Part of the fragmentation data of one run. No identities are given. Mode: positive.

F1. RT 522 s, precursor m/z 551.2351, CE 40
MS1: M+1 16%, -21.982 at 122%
high [>50%]: 198.974, 459.188, 551.235
low [<15%]: 124.938, 465.243

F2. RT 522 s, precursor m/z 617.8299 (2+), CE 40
high [>50%]: 104.107, 184.073, 617.829
mid [15-50%]: 86.097, 98.976, 125.000, 158.997, 170.996, 293.053, 321.049, 518.324, 717.334
low [<15%]: 112.991, 261.028, 279.038, 300.967, 455.107, 500.312

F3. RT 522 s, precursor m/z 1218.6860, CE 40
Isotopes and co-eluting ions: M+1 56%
high [>50%]: 104.107, 300.981, 540.306
mid [15-50%]: 300.924, 481.231, 784.351
low [<15%]: 146.982, 216.084, 259.091, 326.858, 541.310, 712.878

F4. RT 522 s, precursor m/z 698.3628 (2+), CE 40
high [>50%]: 359.172, 617.337, 698.360
mid [15-50%]: 131.002, 147.031, 278.146, 293.055, 359.674, 617.838
low [<15%]: 98.976, 149.012, 156.036, 191.022, 197.119, 228.057, 300.955, 319.194, 536.311

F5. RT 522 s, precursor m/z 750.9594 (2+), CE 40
high [>50%]: 184.073, 750.960
mid [15-50%]: 125.000, 321.049
low [<15%]: 112.991, 131.001, 158.997, 170.996, 219.017, 261.028, 279.039, 293.055, 319.195, 337.206, 502.330, 504.347, 717.337, 784.587

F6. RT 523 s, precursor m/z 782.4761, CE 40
high [>50%]: 184.073
mid [15-50%]: 86.097, 125.000, 146.982
low [<15%]: 71.074, 599.500, 723.492

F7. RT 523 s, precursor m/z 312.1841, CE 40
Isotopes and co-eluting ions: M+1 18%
high [>50%]: 84.960, 284.189, 312.185
mid [15-50%]: 302.200
low [<15%]: 56.966, 102.971, 266.179, 282.174, 285.193, 299.062

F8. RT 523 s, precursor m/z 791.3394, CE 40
high [>50%]: 198.974
mid [15-50%]: 213.953, 421.132
low [<15%]: 81.070, 86.097, 124.938, 176.993, 195.004, 216.986, 259.079, 300.960, 461.205, 535.283, 723.359

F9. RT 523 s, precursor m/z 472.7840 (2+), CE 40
high [>50%]: 359.172
mid [15-50%]: 359.674
low [<15%]: 130.997, 147.026, 149.008, 200.949, 278.146, 293.054, 360.174

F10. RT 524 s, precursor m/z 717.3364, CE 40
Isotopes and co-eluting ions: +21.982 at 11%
high [>50%]: 717.341
mid [15-50%]: 98.976, 112.991, 131.002, 158.997, 170.996, 293.054, 321.049, 455.107
low [<15%]: 110.976, 149.012, 189.008, 219.018, 261.028, 311.065, 319.194, 337.204, 437.096

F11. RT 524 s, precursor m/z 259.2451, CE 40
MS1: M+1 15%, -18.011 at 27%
high [>50%]: 228.232
low [<15%]: 57.071, 59.032, 73.047, 75.027, 77.042, 88.076, 91.058, 93.037, 102.092, 245.230

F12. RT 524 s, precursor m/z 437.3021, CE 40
high [>50%]: 437.299
mid [15-50%]: 214.035
low [<15%]: 56.965, 131.001, 176.993, 180.849, 241.148, 243.163, 275.040, 287.187, 300.945, 300.985, 303.118, 309.695, 405.193

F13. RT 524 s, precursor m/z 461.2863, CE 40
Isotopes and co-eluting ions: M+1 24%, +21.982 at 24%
high [>50%]: 461.288
low [<15%]: 64.978, 90.977, 91.058, 104.992, 135.002, 245.907, 254.827, 267.047, 300.941, 300.985, 324.895, 392.876, 429.085

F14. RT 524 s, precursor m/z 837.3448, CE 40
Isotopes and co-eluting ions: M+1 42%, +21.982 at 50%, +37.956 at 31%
high [>50%]: 86.097, 146.981, 300.974
mid [15-50%]: 61.031, 232.896, 290.296, 300.919, 357.411, 428.044, 658.867, 709.398, 778.552

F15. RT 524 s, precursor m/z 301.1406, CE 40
high [>50%]: 301.141
low [<15%]: 245.079

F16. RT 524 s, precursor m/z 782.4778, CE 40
high [>50%]: 184.073
mid [15-50%]: 86.097, 125.000, 146.982
low [<15%]: 71.074, 599.501, 723.493

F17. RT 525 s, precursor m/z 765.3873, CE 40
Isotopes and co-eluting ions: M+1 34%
high [>50%]: 765.383
mid [15-50%]: 300.955, 365.103, 459.247, 603.333
low [<15%]: 86.096, 90.977, 98.977, 122.079, 134.151, 166.130, 166.174, 184.074, 203.052, 457.233, 460.251, 604.332, 709.584

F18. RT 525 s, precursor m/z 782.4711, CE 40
high [>50%]: 184.073
mid [15-50%]: 86.097, 125.000, 146.982
low [<15%]: 60.081, 599.501, 723.493

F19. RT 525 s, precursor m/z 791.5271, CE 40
high [>50%]: 198.974
low [<15%]: 124.938, 176.992, 195.004, 216.985, 300.973

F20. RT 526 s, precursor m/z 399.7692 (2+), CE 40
high [>50%]: 86.097, 321.210, 339.221, 478.329
mid [15-50%]: 56.966, 125.000, 163.016, 340.224, 479.332
low [<15%]: 97.065, 109.065, 214.580, 214.618, 313.206, 319.194, 320.199, 322.214, 337.206

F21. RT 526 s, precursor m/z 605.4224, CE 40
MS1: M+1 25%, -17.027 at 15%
high [>50%]: 605.424
low [<15%]: 53.917, 125.987, 176.925, 226.902, 282.926, 300.964, 342.395, 433.418, 437.237, 561.244

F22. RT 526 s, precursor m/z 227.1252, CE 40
high [>50%]: 90.977
mid [15-50%]: 158.964
low [<15%]: 227.125

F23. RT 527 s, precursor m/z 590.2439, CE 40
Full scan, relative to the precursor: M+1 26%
high [>50%]: 522.256
mid [15-50%]: 124.938, 167.980, 185.990, 461.203
low [<15%]: 104.107, 142.948, 300.955, 479.215, 523.259

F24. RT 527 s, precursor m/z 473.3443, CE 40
high [>50%]: 473.346
mid [15-50%]: 136.931, 154.942, 455.187
low [<15%]: 56.965, 64.978, 118.921, 172.952, 192.957, 195.003, 200.952, 210.968, 228.978, 319.194, 337.205, 359.174, 431.217, 456.191

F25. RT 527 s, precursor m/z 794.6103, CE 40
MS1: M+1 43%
high [>50%]: 794.613
low [<15%]: 86.097, 124.937, 176.994, 198.975, 203.054, 213.855, 213.896, 213.920, 213.958, 300.940, 300.982, 437.214, 458.242, 484.323, 522.258, 631.921, 632.565

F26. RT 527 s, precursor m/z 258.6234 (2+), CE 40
high [>50%]: 136.931, 154.942, 245.230, 455.186, 473.197
mid [15-50%]: 59.032, 73.047, 75.027, 77.042, 91.058, 93.037, 172.952, 210.968, 227.053, 228.978, 319.194, 337.204, 474.200

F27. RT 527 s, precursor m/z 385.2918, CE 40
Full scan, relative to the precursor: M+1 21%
high [>50%]: 385.292
low [<15%]: 62.982, 81.070, 84.081, 95.086, 167.056, 181.072, 217.106, 300.964, 317.206, 321.210, 339.222

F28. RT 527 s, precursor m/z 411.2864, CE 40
high [>50%]: 86.096, 319.194, 337.205
mid [15-50%]: 56.965, 125.000, 163.015, 320.198, 321.210, 339.221, 411.287
low [<15%]: 67.054, 71.073, 81.069, 110.975, 180.957, 184.074, 338.208, 351.220

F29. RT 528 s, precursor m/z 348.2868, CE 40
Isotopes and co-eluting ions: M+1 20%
high [>50%]: 348.288
low [<15%]: 56.965, 81.886, 82.945, 88.953, 136.062, 194.195, 203.848, 215.059, 300.974, 316.194, 317.178, 334.208, 335.190

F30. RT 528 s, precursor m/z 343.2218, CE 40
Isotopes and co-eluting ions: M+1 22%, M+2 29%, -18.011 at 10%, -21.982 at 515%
high [>50%]: 343.222
mid [15-50%]: 312.185
low [<15%]: 56.966, 62.982, 84.960, 90.977, 181.049, 240.233, 266.181, 282.175, 284.190, 300.954, 302.200, 311.190, 330.195

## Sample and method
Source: Triticum aestivum
Mass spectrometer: Thermo Q Exactive HF-X Orbitrap
Material: grain
Strain: Zhoumai 22
Extract: 80% methanol
Method: positive polarity, C18
This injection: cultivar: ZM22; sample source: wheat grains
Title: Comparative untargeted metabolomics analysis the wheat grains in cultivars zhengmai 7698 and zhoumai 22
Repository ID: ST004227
